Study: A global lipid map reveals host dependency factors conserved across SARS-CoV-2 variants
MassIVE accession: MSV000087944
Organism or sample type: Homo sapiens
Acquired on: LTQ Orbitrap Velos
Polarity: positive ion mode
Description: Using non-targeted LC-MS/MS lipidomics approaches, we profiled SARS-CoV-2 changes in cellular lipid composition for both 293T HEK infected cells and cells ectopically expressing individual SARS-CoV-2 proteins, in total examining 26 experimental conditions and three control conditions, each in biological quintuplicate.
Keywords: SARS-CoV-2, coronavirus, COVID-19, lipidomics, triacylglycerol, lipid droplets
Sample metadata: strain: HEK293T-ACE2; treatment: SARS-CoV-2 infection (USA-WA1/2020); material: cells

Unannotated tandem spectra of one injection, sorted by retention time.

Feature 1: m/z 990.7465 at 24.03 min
255.0905:104 406.2917:329 439.4368:693 527.1712:125 590.5074:207 666.7443:999 810.6659:429 854.9107:220 937.2696:148 939.7725:349 955.7103:118 971.9102:703 972.7684:167

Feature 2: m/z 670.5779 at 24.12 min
268.2570:269 284.2171:501 285.2192:161 311.2756:577 312.2938:649 313.3427:194 385.2365:370 425.3022:146 503.5333:111 504.5965:104 652.5937:673 653.5222:531 658.6084:110 670.5742:999

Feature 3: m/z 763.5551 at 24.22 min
184.1094:999 281.0040:231 283.0244:522 283.9132:201 416.9551:212 431.0558:286 432.1392:452 506.2353:345 506.9720:235 508.0793:348 622.6428:235 733.2136:259 746.2302:290 763.5466:532

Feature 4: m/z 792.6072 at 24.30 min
264.2351:242 350.4058:319 351.3952:189 493.3141:156 606.9200:326 607.6418:712 612.4758:999 614.7728:244 630.8705:189 651.6974:601 667.6312:164 668.6164:409 734.6453:394 762.7707:185

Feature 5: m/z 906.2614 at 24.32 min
149.0455:408 167.0562:169 221.0853:470 225.0439:430 239.0960:443 281.0522:231 285.0109:295 299.0629:566 341.0191:319 355.0713:999 359.0298:912 400.9865:104 415.0385:200 429.0904:324

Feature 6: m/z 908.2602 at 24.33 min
149.0455:624 221.0852:567 225.0439:587 239.0961:564 285.0107:328 299.0630:667 341.0188:294 355.0712:999 356.0722:445 357.0695:582 359.0298:898 360.0309:369 361.0277:524 429.0903:260

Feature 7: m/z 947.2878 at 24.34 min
336.1956:544 518.5736:166 630.5771:620 736.7087:999 860.7143:321 909.8068:184 912.4272:435 929.7372:149

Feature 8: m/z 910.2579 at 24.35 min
149.0453:732 221.0851:620 225.0439:588 239.0957:578 241.0928:395 299.0627:541 301.0599:545 355.0709:681 356.0716:535 357.0689:999 359.0282:669 360.0296:586 361.0273:998 431.0883:388

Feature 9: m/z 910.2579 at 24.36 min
283.0146:118 341.0134:154 342.0271:123 342.9778:206 355.0207:256 356.0503:212 357.1483:279 358.1109:139 359.1134:101 429.0936:377 430.0850:455 431.0826:999 432.0719:404 433.0677:296

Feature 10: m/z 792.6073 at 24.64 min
184.1030:999 184.9109:212 231.2335:128 593.4492:209 607.7039:702 612.6736:433 632.8038:124 669.5990:140 681.6989:128 705.8031:254 732.6678:167 750.7484:138 763.1541:315 783.4297:172

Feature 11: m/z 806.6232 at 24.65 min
184.0074:57 421.2113:76 427.8351:59 633.6928:82 634.7424:138 663.5705:125 664.7005:188 665.8048:999 680.7769:99 681.6860:168 682.6185:148 705.5035:74 763.4814:68 787.6981:74

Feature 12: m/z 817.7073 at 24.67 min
183.9808:999 185.0035:194 186.0083:74 798.7803:128 799.7205:165

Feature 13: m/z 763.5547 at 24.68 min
184.0730:999 280.9668:381 281.9764:520 283.0862:515 420.2777:453 433.9741:498 505.1314:282 506.1418:949 507.2045:342 508.0700:496 638.6182:262 649.5651:303 706.5247:253 745.6110:241

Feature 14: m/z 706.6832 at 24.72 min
327.0797:115 328.0829:171 329.0846:51 453.2207:161 454.2244:402 455.2272:342 579.3621:42 580.3653:426 581.3686:999

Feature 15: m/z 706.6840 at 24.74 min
327.0797:130 328.0826:81 453.2208:268 454.2245:405 579.3623:244 580.3656:999

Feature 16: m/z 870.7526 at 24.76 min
183.9642:83 632.6180:185 650.5671:70 794.7300:999 812.5719:439

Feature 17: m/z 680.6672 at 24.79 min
203.1168:91 247.1461:80 258.9640:74 300.1282:104 332.2605:86 394.4501:112 413.3367:104 421.2376:88 604.6871:505 621.3693:135 622.6548:691 629.4458:120 662.7049:999 663.6644:311

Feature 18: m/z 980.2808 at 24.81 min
149.0454:638 167.0561:302 221.0853:525 225.0439:524 239.0960:524 281.0521:357 285.0107:264 299.0630:999 341.0185:350 344.9781:173 355.0713:749 359.0298:961 415.0384:385 429.0905:244

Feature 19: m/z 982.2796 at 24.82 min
149.0453:594 167.0563:366 221.0848:571 225.0434:615 239.0953:597 281.0512:374 299.0626:999 300.0630:311 341.0194:314 355.0711:727 357.0684:357 359.0297:636 360.0285:377 361.0273:368

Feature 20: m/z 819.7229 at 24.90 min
183.9888:999 184.9710:208 185.9950:54 800.6964:47 801.8123:115

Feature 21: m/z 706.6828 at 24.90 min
184.0737:35 327.0788:179 328.0835:128 453.2200:314 454.2231:474 579.3604:272 580.3640:999

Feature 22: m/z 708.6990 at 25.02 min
233.1582:147 305.1838:145 346.3597:137 409.4681:372 454.5067:455 552.5396:211 561.5966:141 580.4401:138 581.6641:609 582.4742:918 603.7856:235 673.7664:195 690.7413:793 691.4943:999

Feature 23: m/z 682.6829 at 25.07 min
297.3025:303 381.3105:274 395.2547:254 409.4565:217 448.1937:224 500.1091:257 515.5522:346 557.3828:355 579.4662:250 595.1321:232 605.4108:275 649.5816:244 664.6998:999 665.6761:490

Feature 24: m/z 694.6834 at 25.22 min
207.0292:207 225.2051:223 373.3459:280 407.2058:251 579.6827:335 618.7501:765 636.6393:999 652.6085:209 658.5930:359 663.5982:540 676.1931:299 676.9268:667 677.6395:469 684.8879:235

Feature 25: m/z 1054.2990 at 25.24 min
149.0453:530 167.0560:278 221.0852:570 225.0434:543 239.0956:589 281.0519:396 285.0110:320 299.0627:915 341.0180:268 344.9781:137 355.0707:999 359.0294:768 415.0374:303 429.0894:152

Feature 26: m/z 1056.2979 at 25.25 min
149.0453:809 167.0558:344 221.0851:660 225.0436:758 239.0956:636 281.0518:351 285.0099:360 299.0627:999 355.0711:943 356.0716:445 357.0691:410 359.0292:613 360.0298:329 361.0273:309

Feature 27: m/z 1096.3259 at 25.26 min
492.7170:999 513.4650:235 603.7867:303 773.7889:255 787.6962:393 818.6014:246 950.6274:757 954.1656:886 982.8505:414 1052.9298:373 1053.8713:408 1074.9908:805 1078.8964:440 1079.5266:685

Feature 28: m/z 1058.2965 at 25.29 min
266.9922:243 280.9832:557 282.0552:241 283.0508:411 355.0462:845 356.0554:627 357.0737:999 358.1055:274 429.0410:264 430.0360:333 431.0850:482 504.2258:229 505.1068:413 506.1523:234

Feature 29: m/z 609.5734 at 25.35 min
137.0662:145 138.1187:60 151.0564:128 165.0961:61 179.1512:55 193.0878:49 249.1859:225 250.3081:169 267.2141:999 268.2177:868 269.2864:198 324.3391:56 326.3587:70 591.6081:159

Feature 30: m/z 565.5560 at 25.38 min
113.0437:231 123.0648:86 127.1002:237 141.0721:230 151.1493:78 155.1228:227 169.1844:329 183.1491:242 211.0863:80 239.1976:272 253.1667:507 291.3256:516 297.2665:475 309.1672:999
